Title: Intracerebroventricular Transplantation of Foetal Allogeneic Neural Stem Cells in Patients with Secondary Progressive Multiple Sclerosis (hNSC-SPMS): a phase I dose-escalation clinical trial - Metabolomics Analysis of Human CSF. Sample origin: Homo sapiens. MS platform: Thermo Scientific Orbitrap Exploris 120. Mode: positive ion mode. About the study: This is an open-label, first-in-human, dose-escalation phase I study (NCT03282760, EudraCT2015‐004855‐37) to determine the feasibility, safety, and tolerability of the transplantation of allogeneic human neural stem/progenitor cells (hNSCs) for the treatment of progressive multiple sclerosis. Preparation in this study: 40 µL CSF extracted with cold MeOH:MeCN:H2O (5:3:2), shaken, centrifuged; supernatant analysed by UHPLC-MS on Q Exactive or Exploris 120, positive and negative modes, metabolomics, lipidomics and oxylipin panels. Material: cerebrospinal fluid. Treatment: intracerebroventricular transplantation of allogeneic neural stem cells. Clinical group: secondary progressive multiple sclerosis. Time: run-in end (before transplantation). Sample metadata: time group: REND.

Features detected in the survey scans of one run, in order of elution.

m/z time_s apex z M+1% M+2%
242.9254 168 1.2e5 - - -
374.3030 168 9.9e4 1 20 -
359.0285 168 9.3e4 - - -
284.9101 168 9.1e4 - - -
422.8821 168 9.0e4 - - -
382.0445 168 8.9e4 - - -
542.9278 168 8.0e4 - - -
610.9154 168 7.5e4 - - -
535.1708 168 7.4e4 1 45 -
503.1621 168 6.4e4 - - -
243.9417 168 6.0e4 - - -
414.1070 168 5.8e4 - - -
599.3747 168 5.4e4 - - -
326.8767 168 5.3e4 - - -
171.9430 168 5.3e4 - - -
493.2023 168 5.2e4 - - -
833.6513 168 5.1e4 1 55 -
162.9069 168 4.9e4 - - -
326.9663 168 4.5e4 - - -
107.9670 168 4.4e4 - - -
147.0642 168 4.4e4 - - -
504.1578 168 4.3e4 - - -
268.9620 168 4.3e4 - - -
378.9004 168 4.1e4 - - -
575.4133 169 5.4e5 1 32 -
132.0033 169 4.8e4 - - -
267.9781 169 4.2e4 - - -
763.0839 169 1.6e5 1 66 37
819.1913 169 1.0e5 1 52 -
925.1728 169 7.2e4 1 71 52
717.0789 169 6.3e4 - - -
300.0552 169 5.3e4 - - -
813.6848 169 3.8e4 - - -
707.1694 169 5.1e5 1 60 35
482.4054 169 3.9e5 1 20 -
113.0711 169 3.5e5 - - -
124.0870 169 3.1e5 - - -
87.0918 169 2.3e5 - - -
570.4580 169 1.2e5 - - -
711.1281 169 6.3e4 1 71 51
88.0758 169 4.2e4 - - -
852.2303 170 4.8e5 1 84 -
526.4316 170 2.6e5 1 25 -
702.2140 170 2.1e5 1 52 39
635.1299 170 1.3e5 - - -
505.0869 170 1.2e5 1 46 22
818.1935 170 1.2e5 - - -
225.0429 170 5.7e4 - - -
709.1484 170 4.8e4 - - -
695.0967 170 4.7e4 - - -
785.1468 170 2.3e5 1 69 50
637.1275 170 5.5e4 - - -
188.0004 170 5.2e4 - - -
239.2370 170 2.1e5 - - -
234.1319 170 1.4e5 2 23 -
713.1074 170 7.8e4 1 54 -
543.1679 170 5.4e4 - - -
804.8449 170 4.5e4 - - -
254.6452 170 4.3e4 - - -
683.5437 170 3.9e4 - - -
124.0871 170 5.9e5 - - -
113.0711 170 5.7e5 - - -
140.0683 170 3.3e5 1 6 -
353.2662 170 1.6e5 1 28 -
427.2455 170 9.9e4 - - -
437.1935 170 8.9e4 1 26 -
841.0618 170 8.6e4 1 59 -
358.2437 170 5.3e4 - - -
136.0482 170 4.6e4 - - -
174.0292 170 4.3e4 - - -
425.2875 171 5.3e5 1 25 -
817.1930 171 1.5e5 - - -
788.1454 171 6.3e4 - - -
854.2287 171 3.8e5 - - -
878.2849 171 1.4e5 1 82 55
350.3264 171 1.2e5 - - -
338.3417 171 1.0e5 - - -
727.1230 171 8.7e4 1 46 48
768.1182 171 8.5e4 1 65 -
636.1308 171 7.2e4 - - -
651.1252 171 6.7e4 - - -
881.2616 171 4.6e4 - - -
282.2217 171 3.8e4 - - -
854.2497 171 4.8e5 - - -
438.3791 171 3.2e5 - - -
247.1665 171 2.7e5 - - -
871.1810 171 2.6e5 1 60 65
311.2557 171 1.0e5 - - -
445.3406 171 8.5e4 - - -
394.3528 171 3.6e5 - - -
149.0445 171 2.8e5 - - -
98.5122 171 1.6e5 - - -
876.2675 171 9.1e4 - - -
377.3262 171 7.5e4 - - -
225.0597 172 1.8e5 - - -
130.1591 172 1.5e5 - - -
429.0885 172 8.4e4 - - -
315.0930 172 4.9e5 - - -
541.1431 172 3.9e5 - - -
322.0779 172 3.1e5 - - -
505.1047 172 5.4e5 - - -
73.0465 172 4.7e5 - - -
298.0820 172 4.5e5 - - -
545.1089 172 3.7e5 - - -
568.1915 172 3.4e5 - - -
224.0670 172 3.4e5 - - -
264.0903 172 1.9e5 - - -
249.0584 172 1.2e5 - - -
543.1030 173 4.3e5 - - -
619.0856 173 1.9e5 - - -
191.0709 173 1.4e5 - - -
617.0909 173 4.1e5 - - -
546.1051 173 3.3e5 - - -
168.0550 173 2.7e5 - - -
389.1122 173 2.2e5 - - -
150.0444 173 1.9e5 - - -
300.0611 173 1.5e5 - - -
357.0667 173 6.2e5 - - -
308.0257 173 4.9e5 - - -
225.0606 173 4.8e5 - - -
299.0794 173 4.0e5 - - -
375.1019 173 2.7e5 - - -
139.9077 173 2.3e5 - - -
540.1247 173 4.1e5 - - -
608.8771 173 4.0e5 - - -
710.1484 173 3.7e5 - - -
540.8893 173 3.3e5 - - -
838.8389 173 2.7e5 - - -
174.1277 173 1.6e5 - - -
69.0446 173 1.2e5 - - -
709.1487 174 4.2e5 - - -
80.0369 174 2.3e5 - - -
873.1794 174 1.8e5 - - -
878.2845 174 1.8e5 - - -
876.2671 174 1.6e5 - - -
480.1574 174 1.6e5 - - -
451.3396 174 3.9e5 - - -
818.2134 174 2.9e5 - - -
711.1279 174 1.7e5 1 34 -
218.9197 174 1.3e5 - - -
145.9855 174 1.0e5 - - -
676.8649 174 8.9e4 - - -
619.0984 174 8.6e4 - - -
113.0711 174 8.3e4 - - -
782.1885 174 5.7e4 - - -
810.5991 174 5.7e4 - - -
140.0683 174 3.3e5 - - -
567.8921 174 6.5e4 - - -
80.9479 175 5.9e4 - - -
223.9884 175 3.8e4 - - -
788.6171 175 3.5e4 1 69 -
817.2134 175 4.8e5 - - -
683.5436 175 4.1e5 1 42 10
421.2537 175 3.4e5 1 21 -
234.1319 175 1.4e5 2 35 -
906.8262 175 1.3e5 - - -
770.4375 175 1.1e5 1 32 -
692.8351 175 8.2e4 - - -
804.8450 175 5.9e4 - - -
747.4824 175 5.4e4 - - -
378.7573 175 4.5e4 - - -
489.2412 175 4.5e4 - - -
736.8577 175 4.3e4 - - -
896.7973 175 3.5e4 - - -
358.2439 175 1.9e5 2 42 -
80.0369 175 1.4e5 - - -
760.8223 175 7.1e4 - - -
188.0004 175 4.7e4 - - -
820.2112 175 4.5e4 - - -
760.5856 175 3.5e4 1 45 -
558.8572 175 3.4e4 - - -
124.0870 176 2.4e5 - - -
239.2369 176 1.3e5 1 16 -
523.3826 176 5.1e4 - - -
113.0711 176 2.8e5 - - -
83.0605 176 1.5e5 - - -
624.8475 176 9.7e4 - - -
437.1936 176 7.1e4 - - -
651.1252 176 5.8e4 - - -
782.5674 176 3.8e4 - - -
825.4112 176 3.6e4 - - -
785.1467 176 5.3e5 1 63 41
635.1300 176 2.1e5 1 38 20
669.1561 176 2.0e5 1 61 42
727.1228 176 2.0e5 1 69 43
862.2009 176 1.2e5 - - -
918.1534 176 1.0e5 - - -
919.1517 176 1.0e5 - - -
447.0997 176 7.8e4 1 48 -
840.1822 176 6.9e4 - - -
540.1468 176 5.2e4 - - -
373.0809 176 4.0e4 - - -
780.1908 176 3.8e4 - - -
359.0285 176 3.5e4 - - -
403.2327 177 4.7e5 - - -
355.2820 177 2.8e5 1 22 -
732.2250 177 1.3e5 1 52 43
731.1313 177 1.0e5 1 56 -
163.0978 177 8.6e4 - - -
725.1229 177 6.4e4 - - -
